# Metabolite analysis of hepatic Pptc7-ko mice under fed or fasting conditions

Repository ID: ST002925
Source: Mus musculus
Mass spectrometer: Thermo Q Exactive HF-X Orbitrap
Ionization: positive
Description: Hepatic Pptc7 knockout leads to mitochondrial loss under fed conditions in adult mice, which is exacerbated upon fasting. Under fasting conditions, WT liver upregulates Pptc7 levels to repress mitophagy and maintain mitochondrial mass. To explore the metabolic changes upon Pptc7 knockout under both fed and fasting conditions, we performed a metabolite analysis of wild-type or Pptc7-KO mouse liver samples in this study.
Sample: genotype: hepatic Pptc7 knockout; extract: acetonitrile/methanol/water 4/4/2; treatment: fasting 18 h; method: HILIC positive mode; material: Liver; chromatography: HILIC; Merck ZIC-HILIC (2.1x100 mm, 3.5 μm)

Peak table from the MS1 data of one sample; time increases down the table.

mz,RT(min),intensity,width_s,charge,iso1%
915.1925,11.63,1.0e6,4,1,30
337.1681,11.63,7.8e5,5,-,-
298.1406,11.63,3.0e5,7,-,-
190.1434,11.64,3.7e6,9,1,9
299.1208,11.64,9.3e5,4,-,-
338.0297,11.64,6.8e5,4,-,-
247.1651,11.64,6.0e5,8,-,-
140.0105,11.64,3.3e5,7,-,-
621.1674,11.65,3.5e5,4,-,-
305.1447,11.66,1.2e6,4,-,-
289.1133,11.66,3.7e5,6,-,-
234.0523,11.66,3.5e5,4,-,-
515.2123,11.67,2.1e6,3,1,15
380.1543,11.67,1.4e6,9,1,20
258.3786,11.67,1.4e6,5,-,-
124.9995,11.67,1.1e6,5,-,-
266.1054,11.67,4.5e5,4,-,-
537.1941,11.67,3.9e5,4,-,-
555.1965,11.67,3.3e5,5,-,-
257.8910,11.67,3.3e5,4,-,-
184.0730,11.68,2.3e6,5,1,6
296.0657,11.68,7.1e5,4,-,-
86.0969,11.68,6.5e5,11,-,-
400.0503,11.68,5.5e5,5,-,-
318.0758,11.68,4.9e5,5,-,-
221.0180,11.68,3.7e5,4,-,-
131.0814,11.68,3.6e5,7,-,-
166.0261,11.68,3.5e5,5,-,-
414.0637,11.69,7.8e5,5,-,-
318.2269,11.69,3.3e5,6,-,-
257.0982,11.70,7.0e5,5,-,-
257.8393,11.70,6.0e5,7,-,-
218.9839,11.70,3.7e5,11,-,-
134.0811,11.71,6.1e5,4,-,-
263.1235,11.71,4.8e5,6,-,-
354.1387,11.72,2.5e6,13,1,15
344.1462,11.73,3.2e6,4,1,16
369.2125,11.73,1.7e6,15,1,16
142.9479,11.73,1.3e6,10,-,-
288.2528,11.73,8.5e5,14,1,18
205.0816,11.73,7.6e5,4,-,-
157.0606,11.73,5.8e5,10,-,-
460.2685,11.73,5.3e5,8,-,-
358.2161,11.73,5.2e5,15,-,-
262.9061,11.73,3.9e5,9,-,-
229.1544,11.74,3.7e6,8,1,10
123.0553,11.74,2.6e6,23,-,-
191.0659,11.74,1.7e6,4,1,7
142.0861,11.74,1.7e6,5,1,8
144.9820,11.74,1.6e6,7,1,5
104.9926,11.74,1.1e6,23,-,-
708.5106,11.74,7.2e5,7,1,48
183.9743,11.74,6.5e5,10,-,-
146.0186,11.74,6.0e5,11,-,-
159.1126,11.74,5.2e5,5,-,-
450.0177,11.74,4.9e5,5,-,-
125.0709,11.74,3.2e5,24,-,-
105.0426,11.75,1.8e6,3,-,-
90.0554,11.75,7.3e5,8,-,-
290.1196,11.75,4.1e5,3,-,-
231.0972,11.76,2.4e6,5,1,10
261.4176,11.76,5.7e5,4,-,-
90.0918,11.76,5.6e5,33,-,-
444.0308,11.77,1.1e6,5,1,10
101.0713,11.77,7.4e5,10,-,-
215.1387,11.77,3.9e5,4,-,-
357.2125,11.78,2.8e6,19,-,-
105.0426,11.78,2.0e6,8,-,-
556.1372,11.78,9.1e5,4,1,20
260.8677,11.78,6.5e5,3,-,-
213.1230,11.78,6.3e5,11,-,-
253.1216,11.78,5.8e5,5,-,-
79.9902,11.78,5.7e5,3,-,-
654.1849,11.78,5.6e5,4,1,27
486.0626,11.78,5.6e5,4,-,-
339.1212,11.78,5.3e5,5,-,-
748.2972,11.78,4.1e5,6,-,-
249.1442,11.79,1.7e6,4,1,11
176.1027,11.79,1.6e6,7,1,7
116.0707,11.79,9.1e5,6,-,-
314.1358,11.79,5.6e5,4,1,12
88.0761,11.80,3.7e6,11,1,6
360.1410,11.80,9.3e5,4,-,-
108.0559,11.80,4.6e5,6,-,-
115.0697,11.80,3.1e5,4,-,-
110.0715,11.81,2.4e6,7,1,5
511.0960,11.81,1.9e6,4,1,15
138.0579,11.81,1.9e6,6,1,4
229.1179,11.81,7.0e5,6,1,12
120.0476,11.81,7.0e5,6,-,-
148.0966,11.81,5.3e5,8,-,-
171.1125,11.81,4.5e5,6,-,-
81.0452,11.81,3.8e5,220,-,-
307.0826,11.82,2.7e6,4,2,20
241.1543,11.82,1.3e6,15,1,15
290.1701,11.82,9.3e5,5,1,12
673.0695,11.82,7.1e5,4,1,32
691.0605,11.82,6.5e5,7,1,30
212.0948,11.82,6.1e5,6,1,22
136.9399,11.82,3.5e5,2,-,-
120.0809,11.82,3.5e5,10,-,-
568.1372,11.82,3.3e5,5,1,24
635.1402,11.83,4.0e6,5,1,25
527.0698,11.83,8.8e5,4,1,18
484.1160,11.83,6.6e5,4,-,-
199.9987,11.83,3.7e5,6,-,-
242.1147,11.83,3.4e5,3,-,-
427.0946,11.83,3.2e5,10,1,19
234.1080,11.84,2.9e6,5,1,9
296.0654,11.84,1.4e6,4,-,-
134.0810,11.84,6.8e5,4,-,-
250.0505,11.84,5.7e5,4,-,-
707.0335,11.84,5.5e5,5,1,28
766.0634,11.84,4.6e5,4,1,25
247.1284,11.84,3.2e5,3,-,-
231.1699,11.86,3.0e6,5,1,11
130.0862,11.86,1.1e6,4,-,-
225.2070,11.86,7.7e5,12,1,16
673.0969,11.86,6.2e5,3,1,27
782.0376,11.86,5.2e5,4,1,29
100.0873,11.87,2.7e6,12,1,5
689.0699,11.87,9.7e5,4,1,23
711.0527,11.87,3.6e5,3,-,-
158.9218,11.88,9.2e5,7,-,-
727.0259,11.88,4.4e5,4,1,27
78.9562,11.91,3.4e5,9,-,-
333.0833,11.91,3.1e5,4,-,-
349.0572,11.92,2.9e6,4,1,10
138.1023,11.92,3.8e5,5,-,-
387.0130,11.93,1.3e6,4,1,9
424.9688,11.93,6.8e5,3,-,-
329.0851,11.95,2.1e6,4,1,10
176.8937,11.95,8.7e5,14,-,-
367.0410,11.95,8.2e5,4,1,11
404.9968,11.95,4.0e5,4,-,-
152.0218,11.96,1.2e6,7,-,-
138.9192,11.96,3.6e5,4,-,-
310.8499,11.96,3.0e5,14,-,-
156.0419,11.98,2.0e6,16,1,6
250.0506,11.98,1.8e6,9,1,8
310.8283,11.98,1.2e6,10,-,-
200.0680,11.98,1.0e6,10,-,-
453.1666,11.98,1.0e6,26,1,27
392.9057,11.98,5.4e5,10,-,-
544.7602,11.98,4.7e5,9,1,20
269.1256,11.98,4.4e5,5,-,-
799.3851,11.98,4.2e5,9,-,-
446.7613,11.98,3.8e5,8,-,-
294.9290,11.98,3.8e5,13,-,-
348.7842,11.98,3.2e5,10,-,-
81.9883,11.99,1.9e6,6,-,-
214.8496,11.99,1.2e6,11,-,-
335.8678,11.99,8.9e5,9,1,30
394.0422,11.99,6.7e5,5,-,-
231.9880,11.99,4.7e5,9,-,-
348.0271,11.99,4.3e5,9,-,-
137.3334,11.99,3.5e5,8,-,-
446.7823,11.99,3.3e5,10,-,-
568.7811,11.99,3.3e5,7,-,-
139.9144,12.00,4.0e6,13,-,-
139.9414,12.00,6.8e5,10,-,-
239.8894,12.00,3.9e5,10,-,-
348.8063,12.00,3.8e5,12,-,-
114.8928,12.00,3.4e5,13,-,-
290.8830,12.01,3.1e6,9,1,5
372.8286,12.01,2.0e6,8,-,-
237.8912,12.01,1.5e6,10,-,-
408.8052,12.01,8.7e5,8,-,-
334.8731,12.01,8.4e5,9,-,-
726.8001,12.01,8.1e5,5,-,-
374.8265,12.01,7.5e5,8,-,-
318.8781,12.01,7.4e5,6,-,-
484.7935,12.01,6.4e5,8,1,14
822.7771,12.01,6.1e5,5,1,21
630.8248,12.01,5.3e5,6,-,-
582.7701,12.01,5.0e5,7,1,18
666.7588,12.01,5.0e5,6,-,-
486.8368,12.01,4.9e5,6,-,-
506.7821,12.01,3.7e5,8,-,-
778.7232,12.01,3.7e5,6,-,-
629.7999,12.01,3.6e5,6,1,43
680.7468,12.01,3.6e5,8,-,-
246.0040,12.01,3.4e5,8,-,-
336.8890,12.02,1.8e6,7,1,7
724.8011,12.02,1.3e6,5,-,-
532.8443,12.02,8.1e5,6,1,14
122.9245,12.02,6.2e5,10,-,-
220.9011,12.02,5.1e5,7,-,-
312.8263,12.02,3.5e5,9,-,-
530.8264,12.02,3.3e5,8,-,-
337.8658,12.02,3.3e5,8,-,-
166.9505,12.02,3.2e5,10,-,-
764.7374,12.02,3.1e5,7,-,-
81.9883,12.03,2.2e6,2,-,-
96.9281,12.03,1.5e6,10,-,-
238.9129,12.03,1.5e6,8,1,5
112.8959,12.03,1.1e6,13,-,-
470.8054,12.03,8.2e5,8,-,-
434.8664,12.03,5.6e5,7,-,-
386.8162,12.03,4.3e5,8,-,-
180.8712,12.03,3.3e5,9,-,-
582.7163,12.03,3.0e5,8,-,-
433.8449,12.04,5.2e5,8,-,-
138.9193,12.04,5.0e5,8,-,-
192.9063,12.04,3.6e5,8,-,-
308.8493,12.04,3.5e5,8,-,-
136.5485,12.04,3.4e5,7,-,-
178.8731,12.05,3.5e6,10,-,-
531.8227,12.05,4.3e5,7,-,-
235.1506,12.05,4.1e5,3,-,-
472.8034,12.05,3.8e5,8,-,-
610.8504,12.05,2.8e6,7,1,13
250.8837,12.05,1.2e6,13,-,-
140.9362,12.05,1.2e6,10,-,-
138.9443,12.05,8.8e5,10,-,-
201.9334,12.05,6.2e5,5,-,-
141.9126,12.05,6.2e5,13,-,-
806.8038,12.05,4.0e5,5,-,-
291.1545,12.07,1.9e6,4,1,14
329.1103,12.07,1.1e6,4,-,-
708.8274,12.07,1.1e6,7,1,13
367.0663,12.07,6.4e5,4,-,-
650.7850,12.07,3.8e5,6,-,-
405.0221,12.07,3.5e5,5,-,-
516.8702,12.07,3.0e5,8,-,-
692.8536,12.08,6.9e5,4,1,18
80.9936,12.08,5.0e5,15,-,-
552.8085,12.08,3.6e5,8,-,-
392.8314,12.08,3.1e5,10,-,-
790.8298,12.08,3.0e5,5,-,-
566.7961,12.08,3.0e5,6,-,-
274.9091,12.08,2.3e6,5,1,5
594.8766,12.08,2.0e6,5,1,12
356.8548,12.08,1.4e6,6,1,9
122.9644,12.08,9.3e5,3,-,-
454.8315,12.08,6.0e5,5,-,-
294.8545,12.08,4.7e5,6,-,-
312.0606,12.08,4.4e5,3,-,-
320.9151,12.08,4.2e5,8,-,-
319.8941,12.09,6.0e5,5,1,15
676.8796,12.09,5.4e5,4,-,-
296.0865,12.09,3.7e5,4,-,-
536.8349,12.09,3.7e5,5,-,-
176.1279,12.10,2.3e6,5,1,9
578.9028,12.10,1.8e6,5,1,13
660.9057,12.10,5.7e5,6,-,-
198.1099,12.10,3.8e5,5,-,-
480.9259,12.11,3.4e6,6,1,11
196.8776,12.11,1.8e6,8,-,-
340.8809,12.11,1.5e6,5,-,-
438.8577,12.11,5.7e5,5,-,-
520.8606,12.11,3.7e5,4,-,-
342.8787,12.11,3.3e5,5,-,-
278.8805,12.12,4.7e5,7,-,-
221.9173,12.12,3.8e5,8,-,-
602.8634,12.12,3.2e5,4,-,-
78.9562,12.13,1.9e6,14,-,-
158.9218,12.13,1.7e6,14,-,-
161.9925,12.13,1.3e6,10,-,-
258.9353,12.14,2.0e6,7,1,5
123.9407,12.14,8.0e5,14,-,-
644.9314,12.14,6.4e5,8,1,24
422.8837,12.14,5.5e5,5,-,-
504.8867,12.14,4.0e5,5,-,-
303.9203,12.14,4.0e5,7,-,-
464.9518,12.15,4.0e6,7,1,13
324.9069,12.15,2.0e6,7,1,5
180.9036,12.15,1.8e6,10,-,-
562.9288,12.15,1.5e6,7,-,-
406.9099,12.15,1.1e6,6,1,8
146.9253,12.15,5.1e5,10,-,-
586.8892,12.15,3.8e5,5,-,-
726.9342,12.15,3.5e5,7,-,-
234.9101,12.15,3.3e5,11,-,-
242.9614,12.16,3.2e6,9,-,-
546.9548,12.16,2.5e6,6,1,14
628.9577,12.16,1.0e6,6,1,15
488.9129,12.16,6.7e5,6,1,12
710.9605,12.16,5.2e5,5,-,-
204.9672,12.18,2.3e6,9,1,5
612.9837,12.18,1.7e6,6,1,18
570.9159,12.18,6.4e5,6,-,-
205.9435,12.18,5.6e5,9,-,-
652.9187,12.18,3.7e5,6,-,-
369.9493,12.18,3.4e5,8,-,-
308.9329,12.19,3.1e6,8,1,6
597.0099,12.19,2.8e6,5,1,16
679.0129,12.19,1.3e6,5,1,18
472.9391,12.19,1.1e6,6,1,11
694.9866,12.19,8.1e5,6,1,21
287.9463,12.19,8.0e5,8,-,-
262.9065,12.19,6.6e5,8,-,-
761.0157,12.19,5.8e5,5,-,-
140.0680,12.19,4.5e5,23,-,-
776.9898,12.19,3.8e5,5,-,-
266.9225,12.19,3.7e5,8,-,-
164.9298,12.20,1.9e6,8,-,-
554.9420,12.20,9.1e5,6,1,14
107.9670,12.20,8.8e5,9,-,-
254.9823,12.20,5.2e5,5,-,-
292.9590,12.21,3.9e6,6,1,7
123.0553,12.21,3.1e6,34,-,-
228.0215,12.21,2.5e6,7,1,7
374.9620,12.21,1.9e6,6,1,9
142.9479,12.21,1.9e6,10,-,-
390.9358,12.21,1.4e6,8,1,10
456.9650,12.21,1.2e6,5,1,10
538.9682,12.21,1.0e6,5,1,17
271.9724,12.21,9.4e5,5,-,-
183.9744,12.21,9.4e5,10,-,-
685.4344,12.21,8.8e5,9,1,49
246.9326,12.21,6.5e5,7,-,-
620.9712,12.21,6.3e5,5,1,18
636.9449,12.21,5.1e5,6,-,-
702.9735,12.21,3.6e5,4,-,-
270.9772,12.21,3.6e5,7,-,-
344.9096,12.21,3.4e5,8,-,-
718.9476,12.21,3.2e5,6,-,-
189.9695,12.22,6.5e5,7,-,-
148.9931,12.22,6.2e5,9,-,-
250.9486,12.22,3.9e5,6,-,-
328.9354,12.22,3.9e5,5,-,-
344.9838,12.22,3.3e5,10,-,-
168.0992,12.24,3.3e5,6,-,-
105.0623,12.25,3.0e5,5,-,-
262.9813,12.28,3.4e5,13,-,-
389.1312,12.37,1.2e6,6,1,14
411.1133,12.37,3.3e5,6,1,11
223.0743,12.43,2.1e6,8,1,8
101.0712,12.43,4.7e5,13,1,5
106.0865,12.46,7.5e5,11,1,5
162.1121,12.46,7.5e5,10,1,7
320.0204,12.46,5.9e5,8,1,9
276.1549,12.46,4.2e5,6,1,11
278.9939,12.46,3.5e5,9,1,9
111.0555,12.47,5.2e5,11,1,6
138.0579,12.47,4.3e5,7,-,-
74.0970,12.48,1.3e6,20,-,-
125.9378,12.48,8.4e5,8,-,-
134.1174,12.48,8.2e5,27,1,8
124.0869,12.48,8.2e5,250,-,-
127.9351,12.48,3.1e5,12,-,-
86.9091,12.49,2.9e6,8,-,-
277.0824,12.50,9.7e5,3,1,7
293.0561,12.50,3.6e5,4,-,-
174.1487,12.50,3.0e5,9,-,-
219.1335,12.56,4.9e5,5,-,-
428.0360,12.56,3.3e5,35,-,-
142.0860,12.56,3.1e5,11,-,-
101.0600,12.57,3.2e6,12,-,-
182.1147,12.57,1.6e6,9,-,-
276.1912,12.57,4.5e5,7,-,-
161.1301,12.59,3.7e6,12,-,-
160.6306,12.60,9.2e5,5,-,-
159.6376,12.60,8.9e5,11,-,-
160.0003,12.61,1.5e6,5,-,-
181.0281,12.62,2.3e6,545,-,-
126.0219,12.62,3.1e5,25,-,-
663.4526,12.63,1.6e6,128,1,51
222.0045,12.63,5.5e5,45,-,-
222.0546,12.63,5.5e5,512,-,-
335.0632,12.63,3.8e5,4,-,-
238.1103,12.63,3.4e5,14,-,-
160.2645,12.64,2.1e6,11,-,-
225.2069,12.64,6.1e5,149,-,-
186.0521,12.64,3.9e5,3,-,-
336.0562,12.67,8.8e5,5,-,-
288.2891,12.67,3.7e5,411,-,-
118.1227,12.68,5.7e5,333,-,-
159.6391,12.68,5.3e5,6,-,-
106.0865,12.69,6.8e5,7,-,-
111.0918,12.70,3.9e5,123,-,-
241.1293,12.70,3.9e5,8,-,-
130.1590,12.71,3.6e5,40,-,-
721.5057,12.74,5.4e5,75,-,-
111.0555,12.76,6.8e5,5,-,-
274.2735,12.76,5.4e5,253,-,-
90.0918,12.80,4.5e5,15,-,-
120.0476,12.82,3.5e5,10,-,-
69.0453,12.85,3.6e5,18,-,-
101.0713,12.90,6.1e5,278,-,-
455.1621,12.90,3.7e5,6,1,22
185.9900,12.91,1.4e6,5,-,-
283.0449,12.91,1.2e6,3,-,-
205.0346,12.91,1.1e6,4,1,4
162.1121,12.91,9.4e5,106,-,-
305.0268,12.91,6.3e5,3,-,-
201.9639,12.91,4.7e5,5,-,-
179.9820,12.91,4.3e5,4,-,-
230.2475,12.91,4.3e5,248,-,-
327.0087,12.91,3.2e5,3,-,-
138.0579,12.92,1.3e6,14,-,-
69.0453,12.92,3.7e5,3,-,-
205.1180,12.92,3.2e5,4,-,-
132.0767,12.97,3.6e5,15,-,-
116.1071,13.03,3.8e5,25,-,-
106.0865,13.06,9.8e5,254,-,-
112.0871,13.08,2.0e6,21,1,6
156.0419,13.08,1.5e6,6,1,4
95.0608,13.08,6.3e5,34,-,-
